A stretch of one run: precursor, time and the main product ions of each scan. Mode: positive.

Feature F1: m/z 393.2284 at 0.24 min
{"ms2": [[149.0167, 100], [150.0185, 7], [167.0306, 8], [195.0252, 21], [232.9697, 8], [270.9516, 9], [272.9303, 14], [272.9578, 7], [286.9619, 17], [376.2395, 17]]}

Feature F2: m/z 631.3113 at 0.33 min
{"ms2": [[155.0630, 57], [173.0724, 60], [217.0967, 100], [345.1379, 25], [389.1613, 39], [433.1855, 85], [477.2124, 26], [605.2555, 25], [613.7618, 18], [622.7702, 21]]}

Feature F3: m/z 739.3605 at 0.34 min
{"ms2": [[155.0697, 23], [173.0801, 20], [217.1066, 37], [389.1806, 22], [433.2055, 48], [561.2509, 11], [605.2856, 15], [649.3019, 29], [693.3369, 14], [739.3632, 100]]}

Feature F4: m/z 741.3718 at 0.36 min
{"ms2": [[155.0697, 34], [173.0796, 22], [217.1077, 38], [261.1328, 16], [389.1794, 17], [433.2062, 49], [477.2307, 24], [649.3073, 20], [693.3326, 13], [741.3701, 100]]}

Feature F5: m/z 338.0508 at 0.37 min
{"ms2": [[71.0383, 20], [88.0636, 21], [177.0424, 100], [179.0414, 75], [210.9477, 13], [215.1292, 15], [285.0646, 43], [303.0684, 9], [320.9183, 49], [320.9356, 9]]}

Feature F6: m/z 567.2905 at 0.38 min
{"ms2": [[112.8998, 68], [114.8939, 83], [138.9420, 52], [155.0707, 73], [173.0807, 69], [217.1034, 100], [276.9117, 98], [304.9386, 97], [433.2000, 92], [567.2922, 53]]}

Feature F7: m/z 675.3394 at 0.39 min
{"ms2": [[136.9395, 30], [173.0783, 25], [217.1058, 33], [234.9154, 42], [268.8296, 34], [292.8716, 46], [316.9202, 32], [389.1784, 34], [577.2291, 100], [615.2473, 26]]}

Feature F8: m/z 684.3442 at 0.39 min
{"ms2": [[217.1060, 18], [234.9137, 20], [292.8722, 38], [308.8524, 20], [390.8577, 19], [433.2130, 19], [488.8311, 35], [586.8041, 31], [649.3018, 26], [684.3378, 100]]}

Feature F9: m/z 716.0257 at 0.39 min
{"ms2": [[112.8947, 62], [136.9388, 71], [234.9186, 51], [268.8385, 63], [292.8804, 64], [294.8702, 100], [300.9432, 50], [316.9142, 51], [459.8913, 67], [617.8405, 89]]}

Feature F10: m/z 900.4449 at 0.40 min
{"ms2": [[292.8815, 47], [294.8736, 28], [316.9196, 22], [540.8990, 21], [548.7878, 20], [704.7178, 23], [802.6675, 29], [802.7097, 49], [865.4123, 26], [900.4482, 100]]}

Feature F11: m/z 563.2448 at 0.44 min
{"ms2": [[136.9395, 8], [218.9438, 7], [284.9737, 3], [300.9457, 13], [316.9200, 5], [382.9493, 3], [398.9236, 3], [464.9521, 8], [480.9258, 5], [563.2476, 100]]}

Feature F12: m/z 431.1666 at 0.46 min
{"ms2": [[136.9398, 23], [234.9161, 29], [332.8947, 20], [371.0030, 2], [431.1682, 100]]}

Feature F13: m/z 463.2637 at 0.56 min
{"ms2": [[88.0758, 1], [293.1873, 1], [302.1914, 1], [376.2599, 15], [446.1011, 1], [463.2651, 100]]}

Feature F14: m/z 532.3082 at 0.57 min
{"ms2": [[100.1111, 14], [118.0830, 7], [286.1412, 4], [299.1414, 3], [339.1428, 2], [343.1192, 4], [411.1453, 3], [434.2736, 4], [473.1511, 3], [532.3137, 100]]}

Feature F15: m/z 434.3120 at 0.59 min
{"ms2": [[59.0628, 11], [119.0855, 35], [120.0892, 24], [121.0922, 6], [135.0805, 18], [136.0838, 11], [137.0857, 5], [283.1432, 5], [417.2166, 100], [434.3109, 79]]}

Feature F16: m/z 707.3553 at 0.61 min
{"ms2": [[425.1287, 6], [437.1805, 8], [437.1975, 30], [438.1863, 9], [453.1640, 100], [454.1794, 12], [645.1730, 7], [647.1793, 53], [647.2862, 7], [690.0321, 5]]}

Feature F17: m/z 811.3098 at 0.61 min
{"ms2": [[415.2090, 4], [425.1343, 100], [434.3121, 6], [435.2983, 6], [435.3205, 4], [436.3232, 3], [453.1670, 13], [729.1667, 2], [750.9705, 7], [811.3129, 12]]}

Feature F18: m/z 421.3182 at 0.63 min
{"ms2": [[287.1449, 4], [292.2019, 3], [302.1845, 10], [376.2570, 100], [421.3163, 37]]}

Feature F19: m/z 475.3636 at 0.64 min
{"ms2": [[59.0622, 17], [60.0649, 4], [100.1122, 7], [302.1850, 3], [376.2566, 78], [473.8470, 2], [475.3607, 100]]}

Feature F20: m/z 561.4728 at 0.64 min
{"ms2": [[147.0457, 32], [147.0875, 30], [147.1075, 33], [147.1304, 34], [177.1377, 33], [186.2178, 38], [501.1084, 31], [519.3168, 32], [543.3382, 57], [544.4000, 100]]}

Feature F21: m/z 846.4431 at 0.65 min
{"ms2": [[119.0850, 11], [135.0795, 3], [281.1371, 7], [415.2097, 100], [432.2365, 43], [846.4387, 17]]}

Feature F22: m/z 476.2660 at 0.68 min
{"ms2": [[59.0626, 11], [60.0674, 4], [100.1109, 7], [119.0856, 15], [135.0796, 4], [376.2614, 19], [377.2597, 44], [415.2126, 23], [459.2879, 5], [476.2717, 100]]}

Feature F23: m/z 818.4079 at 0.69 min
{"ms2": [[119.0864, 11], [281.1311, 6], [387.1815, 19], [387.2032, 5], [404.1940, 10], [404.2126, 5], [415.2125, 100], [432.2432, 51], [437.1937, 5], [818.4131, 24]]}

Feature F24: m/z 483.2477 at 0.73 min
{"ms2": [[69.0460, 30], [119.0847, 21], [135.0809, 5], [412.3336, 6], [415.2179, 34], [430.3379, 14], [448.3544, 16], [466.3449, 7], [466.3839, 10], [483.2491, 100]]}

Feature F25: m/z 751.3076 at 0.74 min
{"ms2": [[337.1065, 18], [437.1943, 100], [453.1590, 2], [647.1882, 2], [751.3101, 11]]}

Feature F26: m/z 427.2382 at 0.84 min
{"ms2": [[59.0631, 44], [100.1113, 4], [232.9855, 11], [232.9964, 6], [233.0102, 2], [243.1700, 2], [297.1335, 3], [324.3289, 5], [391.3116, 2], [427.2319, 100]]}

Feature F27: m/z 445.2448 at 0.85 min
{"ms2": [[59.0635, 18], [100.1170, 4], [147.0894, 3], [220.9729, 7], [313.1119, 4], [360.9441, 5], [392.3187, 7], [410.3273, 4], [428.8826, 4], [445.2397, 100]]}

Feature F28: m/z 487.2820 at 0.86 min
{"ms2": [[59.0631, 50], [100.1165, 5], [217.0138, 4], [293.2108, 6], [383.9704, 4], [426.9982, 3], [427.1884, 7], [443.3572, 3], [452.3470, 3], [487.2787, 100]]}

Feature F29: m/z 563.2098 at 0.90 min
{"ms2": [[116.9676, 12], [134.9790, 7], [195.0361, 100], [369.0270, 5], [371.0673, 7], [459.1703, 30], [459.1847, 15], [503.3023, 15], [518.9834, 5], [563.2032, 43]]}

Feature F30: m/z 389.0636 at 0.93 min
{"ms2": [[116.9680, 29], [134.9800, 5], [152.9895, 2], [195.0361, 100], [275.2567, 3], [329.0050, 3], [371.0565, 21], [389.0645, 7]]}

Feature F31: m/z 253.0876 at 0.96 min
{"ms2": [[59.0630, 36], [88.9362, 3], [114.9537, 2], [116.9680, 71], [134.9791, 5], [152.9883, 3], [195.0359, 100], [253.0899, 13]]}

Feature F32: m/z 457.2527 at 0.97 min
{"ms2": [[59.0619, 26], [71.0875, 9], [161.1345, 6], [180.9800, 36], [198.9910, 26], [311.1167, 24], [337.2069, 12], [423.2433, 44], [440.2677, 80], [457.2509, 100]]}

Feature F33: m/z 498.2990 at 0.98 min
{"ms2": [[100.1117, 14], [372.9697, 12], [397.1275, 6], [399.2202, 6], [401.2656, 4], [463.3384, 10], [481.2923, 6], [481.3757, 7], [481.3945, 4], [498.3031, 100]]}

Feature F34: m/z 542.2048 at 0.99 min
{"ms2": [[184.0734, 16], [208.9537, 6], [210.9494, 5], [320.9185, 14], [322.9163, 8], [413.0563, 11], [469.1180, 50], [524.8857, 100], [525.1801, 59], [542.2109, 11]]}

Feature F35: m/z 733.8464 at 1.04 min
{"ms2": [[172.9759, 13], [174.9726, 7], [282.9466, 5], [284.9412, 9], [286.9412, 4], [394.9123, 10], [396.9069, 15], [716.5253, 6], [716.8209, 100], [733.8430, 19]]}

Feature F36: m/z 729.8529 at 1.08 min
{"ms2": [[172.9755, 13], [282.9446, 10], [284.9436, 5], [392.9113, 9], [394.9018, 3], [394.9201, 8], [712.8254, 100], [729.8491, 10]]}

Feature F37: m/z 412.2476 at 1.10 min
{"ms2": [[83.0870, 14], [100.1127, 100], [217.0190, 7], [218.0223, 7], [232.9799, 21], [232.9924, 9], [292.9991, 16], [352.0493, 10], [377.3055, 26], [412.2472, 77]]}

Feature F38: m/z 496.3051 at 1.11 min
{"ms2": [[83.0855, 2], [100.1119, 19], [111.0427, 2], [119.0846, 6], [129.0550, 2], [184.0749, 2], [263.1273, 56], [283.1955, 1], [397.2034, 50], [496.3054, 100]]}

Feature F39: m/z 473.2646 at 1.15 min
{"ms2": [[59.0625, 27], [116.9680, 4], [134.9785, 5], [152.9835, 2], [195.0354, 40], [279.0865, 4], [392.3541, 4], [397.2070, 2], [456.3622, 3], [473.2654, 100]]}

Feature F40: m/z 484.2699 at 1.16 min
{"ms2": [[88.0763, 50], [263.1266, 68], [327.1949, 21], [397.2025, 96], [403.3471, 30], [413.3419, 30], [431.3496, 71], [449.3574, 46], [467.3683, 98], [484.2672, 100]]}

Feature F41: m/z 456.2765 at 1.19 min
{"ms2": [[59.0618, 100], [60.0656, 10], [251.1999, 6], [322.9042, 9], [375.3215, 5], [385.3139, 12], [397.2013, 9], [403.3286, 6], [421.3432, 5], [439.3451, 19]]}

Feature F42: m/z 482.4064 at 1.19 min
{"ms2": [[177.1125, 8], [184.0726, 100], [283.1752, 38], [401.3363, 20], [429.3448, 15], [447.3289, 8], [447.3473, 31], [447.3745, 8], [465.3578, 18], [482.4036, 53]]}

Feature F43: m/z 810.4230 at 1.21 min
{"ms2": [[133.0843, 3], [177.1113, 3], [247.2031, 2], [263.1259, 10], [291.2303, 5], [397.2009, 59], [414.2281, 4], [557.1550, 2], [616.1719, 100], [793.5315, 24]]}

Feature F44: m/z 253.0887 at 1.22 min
{"ms2": [[59.0624, 42], [88.9363, 3], [114.9524, 2], [116.9678, 73], [134.9802, 6], [152.9898, 2], [195.0360, 100], [253.0895, 11]]}

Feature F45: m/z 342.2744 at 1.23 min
{"ms2": [[59.0635, 100], [133.0620, 14], [240.9742, 8], [241.0192, 5], [301.0757, 12], [301.1412, 57], [307.2586, 6], [325.2777, 6], [325.3019, 9], [342.2725, 98]]}

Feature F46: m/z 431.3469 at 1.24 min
{"ms2": [[59.0626, 72], [116.9696, 10], [134.9807, 4], [195.0354, 29], [237.0842, 25], [377.2939, 2], [396.2917, 3], [413.3525, 4], [414.3071, 3], [431.3492, 100]]}

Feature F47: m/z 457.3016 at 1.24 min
{"ms2": [[59.0629, 84], [133.1042, 11], [161.1279, 8], [277.1802, 8], [314.9905, 22], [337.2046, 24], [386.3155, 10], [396.9922, 18], [399.2345, 10], [457.3035, 100]]}

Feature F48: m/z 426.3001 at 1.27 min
{"ms2": [[59.0679, 7], [85.0305, 7], [100.1068, 6], [100.1141, 10], [103.0449, 18], [119.0852, 13], [195.0388, 7], [303.9208, 22], [389.9867, 28], [426.2947, 100]]}

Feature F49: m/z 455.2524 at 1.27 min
{"ms2": [[59.0625, 100], [395.3484, 6], [401.3391, 8], [419.3303, 9], [419.3657, 3], [438.2482, 15], [455.2523, 89]]}

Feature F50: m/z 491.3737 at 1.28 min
{"ms2": [[59.0666, 44], [133.0881, 13], [184.0755, 31], [195.0416, 72], [217.0066, 68], [361.3175, 87], [457.3187, 98], [473.3471, 100], [473.3803, 75], [473.3977, 75]]}

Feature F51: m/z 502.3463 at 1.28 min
{"ms2": [[88.0779, 7], [119.0852, 5], [129.0555, 5], [361.2720, 100], [415.2083, 6], [467.3617, 5], [467.3937, 4], [485.3632, 14], [493.8358, 4], [502.3520, 13]]}

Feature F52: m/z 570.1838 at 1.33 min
{"ms2": [[184.0735, 37], [185.0818, 6], [186.0813, 7], [212.2368, 5], [227.1984, 5], [371.2284, 10], [460.2059, 13], [552.3239, 6], [552.3439, 7], [570.1839, 100]]}

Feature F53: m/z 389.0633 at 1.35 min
{"ms2": [[116.9675, 33], [134.9779, 6], [152.9879, 2], [195.0361, 100], [371.0564, 21], [389.0606, 5]]}

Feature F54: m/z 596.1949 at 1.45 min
{"ms2": [[117.0096, 5], [359.0815, 6], [415.1406, 4], [467.0384, 4], [493.0895, 6], [523.1035, 42], [579.1637, 100], [596.1943, 25]]}

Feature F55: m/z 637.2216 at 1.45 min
{"ms2": [[59.0628, 14], [292.2321, 1], [443.3048, 1], [533.1644, 1], [559.3707, 1], [577.3759, 4], [620.4254, 3], [620.4465, 1], [620.4674, 2], [637.2188, 100]]}

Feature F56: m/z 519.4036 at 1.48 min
{"ms2": [[146.9830, 21], [313.2613, 9], [314.2776, 30], [399.1881, 15], [403.3528, 12], [459.2488, 15], [460.2496, 100], [465.3783, 13], [483.3957, 13], [501.3855, 18]]}

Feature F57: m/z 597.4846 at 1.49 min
{"ms2": [[59.0626, 4], [195.0322, 5], [359.0800, 6], [360.0812, 5], [416.1530, 4], [494.0984, 4], [523.1071, 8], [524.1071, 33], [580.1702, 100], [597.4838, 21]]}

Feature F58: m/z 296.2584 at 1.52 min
{"ms2": [[116.9707, 10], [149.0236, 53], [166.0098, 7], [184.0217, 7], [195.0368, 27], [196.0376, 15], [197.0534, 6], [240.0777, 7], [279.2305, 9], [296.2582, 100]]}

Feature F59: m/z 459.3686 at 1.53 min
{"ms2": [[89.0618, 4], [121.0661, 6], [133.0858, 8], [165.0914, 6], [248.2097, 5], [292.2283, 4], [315.1799, 18], [316.1840, 37], [399.1811, 12], [442.3206, 100]]}

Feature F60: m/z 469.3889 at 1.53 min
{"ms2": [[291.2280, 16], [349.1695, 34], [349.3451, 8], [367.3632, 16], [397.3475, 11], [415.3547, 61], [433.3664, 82], [451.3788, 9], [452.3638, 7], [469.3886, 100]]}

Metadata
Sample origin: Homo sapiens
Material: fasted plasma
Method: positive mode QTOF
Clinical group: bipolar disorder (type I)
Data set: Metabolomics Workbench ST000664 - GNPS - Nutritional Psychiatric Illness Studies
